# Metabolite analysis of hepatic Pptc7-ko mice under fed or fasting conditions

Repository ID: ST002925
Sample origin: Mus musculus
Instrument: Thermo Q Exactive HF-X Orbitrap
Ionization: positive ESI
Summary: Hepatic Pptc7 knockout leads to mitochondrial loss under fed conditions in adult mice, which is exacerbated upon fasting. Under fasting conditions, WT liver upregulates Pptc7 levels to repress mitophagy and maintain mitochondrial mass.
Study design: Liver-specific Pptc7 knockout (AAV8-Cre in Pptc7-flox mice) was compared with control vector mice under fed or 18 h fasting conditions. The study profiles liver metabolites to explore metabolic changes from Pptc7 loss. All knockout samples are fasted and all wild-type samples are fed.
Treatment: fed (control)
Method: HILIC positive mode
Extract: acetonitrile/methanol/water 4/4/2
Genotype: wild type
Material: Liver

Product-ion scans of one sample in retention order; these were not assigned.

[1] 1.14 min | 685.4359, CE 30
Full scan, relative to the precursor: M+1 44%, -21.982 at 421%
m/z 670.4138:6 685.4359:1000

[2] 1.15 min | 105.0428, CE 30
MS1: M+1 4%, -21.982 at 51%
m/z 57.5425:797 58.8506:878 59.8829:846 60.2809:1000 64.7529:823 81.2946:970 85.3354:848

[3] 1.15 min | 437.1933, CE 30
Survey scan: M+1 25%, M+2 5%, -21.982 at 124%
m/z 303.1201:27 437.1936:1000

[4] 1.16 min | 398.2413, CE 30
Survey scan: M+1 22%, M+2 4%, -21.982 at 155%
m/z 398.2417:1000 398.4353:6

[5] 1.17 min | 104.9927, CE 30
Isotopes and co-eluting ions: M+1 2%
m/z 56.9324:690 60.9506:571 61.0848:1000

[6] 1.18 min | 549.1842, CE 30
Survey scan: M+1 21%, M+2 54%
m/z 119.0858:6 331.1731:9 477.2307:13 513.2077:107 549.1845:1000

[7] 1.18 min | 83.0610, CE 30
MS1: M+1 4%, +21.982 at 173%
m/z 55.0550:10 56.0503:40 83.0611:1000

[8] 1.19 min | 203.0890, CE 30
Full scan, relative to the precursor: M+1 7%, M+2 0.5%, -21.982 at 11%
m/z 72.0814:8 203.0891:1000

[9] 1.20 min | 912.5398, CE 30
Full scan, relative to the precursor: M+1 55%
m/z 136.0619:1000 250.0935:959

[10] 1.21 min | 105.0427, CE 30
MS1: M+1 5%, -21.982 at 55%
m/z 50.9156:861 60.0815:1000 60.9488:804 61.0848:961 72.0629:838 88.0910:959 105.0451:921

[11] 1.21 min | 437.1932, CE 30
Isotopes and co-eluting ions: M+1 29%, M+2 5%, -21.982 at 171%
m/z 303.1201:27 437.1935:1000

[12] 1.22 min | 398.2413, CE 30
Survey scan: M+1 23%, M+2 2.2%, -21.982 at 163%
m/z 318.2999:9 398.2417:1000

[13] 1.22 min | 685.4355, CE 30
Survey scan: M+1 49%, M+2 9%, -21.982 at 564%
m/z 670.4106:5 685.4359:1000

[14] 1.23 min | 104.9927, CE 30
m/z 51.6711:768 51.8617:710 53.8979:695 57.6471:753 68.3990:716 74.6151:759 80.5788:1000

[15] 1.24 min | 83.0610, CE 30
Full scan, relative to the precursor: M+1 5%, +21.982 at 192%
m/z 55.0550:8 56.0502:49 83.0610:1000

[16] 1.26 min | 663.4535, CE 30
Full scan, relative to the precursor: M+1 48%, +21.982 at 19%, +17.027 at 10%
m/z 383.1406:92 439.2033:445 495.2660:1000 551.3286:134

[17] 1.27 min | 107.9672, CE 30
m/z 81.0454:1000

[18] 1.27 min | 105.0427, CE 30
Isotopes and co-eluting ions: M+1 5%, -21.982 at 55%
m/z 59.0692:1000 70.3035:990 78.6470:903 95.6659:967 96.6500:967

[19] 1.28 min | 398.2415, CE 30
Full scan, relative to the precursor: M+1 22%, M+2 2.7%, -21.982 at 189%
m/z 318.3002:12 398.2416:1000

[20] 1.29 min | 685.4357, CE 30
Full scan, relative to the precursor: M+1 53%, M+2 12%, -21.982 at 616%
m/z 685.4360:1000

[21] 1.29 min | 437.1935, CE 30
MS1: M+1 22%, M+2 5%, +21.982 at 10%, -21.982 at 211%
m/z 303.1203:26 437.1937:1000

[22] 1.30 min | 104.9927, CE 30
m/z 50.1939:906 53.7976:971 61.5977:879 91.4532:1000 99.4163:843

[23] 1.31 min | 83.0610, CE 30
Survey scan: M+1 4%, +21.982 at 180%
m/z 55.0550:7 56.0502:51 83.0610:1000

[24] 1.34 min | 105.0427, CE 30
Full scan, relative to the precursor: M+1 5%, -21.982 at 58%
m/z 85.8853:863 102.9088:888 103.0547:996 105.0452:1000

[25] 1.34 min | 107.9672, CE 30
m/z 81.0453:1000

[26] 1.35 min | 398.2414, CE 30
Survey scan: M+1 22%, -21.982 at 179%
m/z 318.3000:13 398.2414:1000

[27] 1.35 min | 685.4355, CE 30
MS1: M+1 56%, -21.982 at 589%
m/z 670.4124:5 685.4355:1000

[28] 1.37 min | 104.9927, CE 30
m/z 60.7053:546 61.0848:1000 63.4056:505

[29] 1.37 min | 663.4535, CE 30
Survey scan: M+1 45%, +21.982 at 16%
m/z 383.1407:93 439.2035:447 495.2662:1000 551.3287:130

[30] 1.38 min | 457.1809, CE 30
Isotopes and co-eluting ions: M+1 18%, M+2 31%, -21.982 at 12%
m/z 102.0918:17 421.2043:42 457.1811:1000
